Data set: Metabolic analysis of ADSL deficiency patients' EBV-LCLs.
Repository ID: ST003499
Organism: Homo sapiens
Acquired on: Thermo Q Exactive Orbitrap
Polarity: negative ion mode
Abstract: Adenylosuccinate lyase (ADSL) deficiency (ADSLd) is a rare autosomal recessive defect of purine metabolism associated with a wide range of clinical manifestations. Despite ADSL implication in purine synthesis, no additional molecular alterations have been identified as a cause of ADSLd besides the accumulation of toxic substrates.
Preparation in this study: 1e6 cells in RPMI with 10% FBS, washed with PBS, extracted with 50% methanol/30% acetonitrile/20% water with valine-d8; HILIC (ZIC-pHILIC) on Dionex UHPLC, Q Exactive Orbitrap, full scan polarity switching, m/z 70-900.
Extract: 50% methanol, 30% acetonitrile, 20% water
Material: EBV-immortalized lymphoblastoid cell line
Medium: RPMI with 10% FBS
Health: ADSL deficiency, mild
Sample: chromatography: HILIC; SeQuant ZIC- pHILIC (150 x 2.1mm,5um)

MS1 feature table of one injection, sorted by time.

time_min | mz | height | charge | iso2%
6.66 | 223.109 | 7.1e4 | - | -
6.66 | 504.631 | 6.1e4 | - | -
6.66 | 228.046 | 6.1e4 | - | -
6.66 | 258.075 | 5.6e4 | - | -
6.66 | 238.007 | 5.1e4 | - | -
6.66 | 141.019 | 4.9e4 | - | -
6.68 | 135.035 | 1.9e5 | - | -
6.68 | 502.633 | 9.6e4 | - | -
6.68 | 99.926 | 9.4e4 | - | -
6.68 | 186.077 | 6.6e4 | - | -
6.68 | 202.072 | 4.8e4 | - | -
6.70 | 188.093 | 4.4e5 | 1 | -
6.70 | 238.049 | 9.3e4 | - | -
6.70 | 177.034 | 8.4e4 | - | -
6.70 | 388.713 | 8.1e4 | - | -
6.70 | 386.183 | 8.0e4 | - | -
6.70 | 98.964 | 7.5e4 | - | -
6.70 | 185.022 | 7.1e4 | - | -
6.70 | 331.150 | 5.6e4 | - | -
6.72 | 384.719 | 1.2e5 | - | -
6.72 | 126.905 | 1.1e5 | - | -
6.72 | 363.972 | 1.1e5 | - | -
6.72 | 100.004 | 8.2e4 | - | -
6.72 | 500.636 | 7.6e4 | - | -
6.72 | 172.062 | 5.3e4 | - | -
6.72 | 219.088 | 5.0e4 | - | -
6.75 | 208.845 | 1.5e5 | - | -
6.75 | 539.845 | 5.6e4 | - | -
6.77 | 150.033 | 5.2e4 | - | -
6.79 | 268.902 | 2.2e5 | - | -
6.79 | 304.016 | 1.7e5 | - | -
6.79 | 239.004 | 1.7e5 | - | -
6.79 | 96.961 | 7.0e4 | - | -
6.79 | 108.938 | 5.7e4 | - | -
6.81 | 96.922 | 5.4e5 | - | -
6.81 | 287.912 | 4.1e5 | 1 | 44
6.81 | 212.929 | 3.4e5 | - | -
6.81 | 96.973 | 2.2e5 | - | -
6.81 | 290.906 | 1.1e5 | - | -
6.81 | 270.899 | 1.1e5 | - | -
6.81 | 78.959 | 6.1e4 | - | -
6.81 | 442.867 | 5.6e4 | - | -
6.81 | 125.001 | 4.8e4 | - | -
6.83 | 364.890 | 4.0e5 | 1 | 43
6.83 | 76.970 | 1.9e5 | - | -
6.83 | 154.947 | 1.7e5 | - | -
6.83 | 234.922 | 1.3e5 | - | -
6.83 | 310.903 | 1.2e5 | - | -
6.83 | 316.981 | 1.1e5 | - | -
6.83 | 318.062 | 9.7e4 | - | -
6.85 | 205.075 | 1.8e5 | - | -
6.85 | 233.924 | 1.8e5 | - | -
6.85 | 336.899 | 1.7e5 | - | -
6.85 | 314.906 | 1.5e5 | - | -
6.85 | 72.943 | 1.2e5 | - | -
6.85 | 134.943 | 1.1e5 | - | -
6.85 | 70.946 | 1.0e5 | - | -
6.85 | 346.879 | 9.1e4 | - | -
6.85 | 234.931 | 9.0e4 | - | -
6.85 | 108.902 | 8.8e4 | - | -
6.85 | 292.892 | 8.5e4 | - | -
6.85 | 110.899 | 7.3e4 | - | -
6.85 | 311.912 | 7.2e4 | - | -
6.85 | 282.085 | 6.9e4 | - | -
6.85 | 328.926 | 5.3e4 | - | -
6.85 | 136.877 | 5.1e4 | - | -
6.87 | 84.009 | 5.9e5 | - | -
6.87 | 174.947 | 3.8e5 | - | -
6.87 | 330.919 | 3.4e5 | 1 | -
6.87 | 210.842 | 2.3e5 | - | -
6.87 | 196.065 | 2.0e5 | - | -
6.87 | 252.942 | 1.4e5 | - | -
6.87 | 85.004 | 1.4e5 | - | -
6.87 | 154.881 | 1.3e5 | - | -
6.87 | 144.870 | 1.2e5 | - | -
6.87 | 276.932 | 1.0e5 | - | -
6.87 | 306.077 | 8.0e4 | - | -
6.87 | 269.213 | 6.5e4 | - | -
6.87 | 212.936 | 6.3e4 | - | -
6.87 | 254.939 | 5.5e4 | - | -
6.87 | 154.928 | 5.3e4 | - | -
6.87 | 284.775 | 4.9e4 | - | -
6.89 | 96.922 | 6.5e5 | - | -
6.89 | 132.946 | 2.4e5 | - | -
6.89 | 146.046 | 1.6e5 | - | -
6.89 | 366.977 | 1.4e5 | - | -
6.89 | 96.981 | 1.3e5 | - | -
6.89 | 100.971 | 9.0e4 | - | -
6.89 | 162.842 | 7.6e4 | - | -
6.89 | 207.072 | 7.6e4 | - | -
6.89 | 164.839 | 6.6e4 | - | -
6.89 | 346.892 | 5.8e4 | - | -
6.89 | 200.932 | 5.6e4 | - | -
6.91 | 312.909 | 3.8e5 | 1 | -
6.91 | 150.887 | 3.7e5 | - | -
6.91 | 160.842 | 2.5e5 | - | -
6.91 | 162.839 | 2.4e5 | - | -
6.91 | 197.808 | 2.4e5 | - | -
6.91 | 130.889 | 2.0e5 | - | -
6.91 | 128.892 | 1.8e5 | - | -
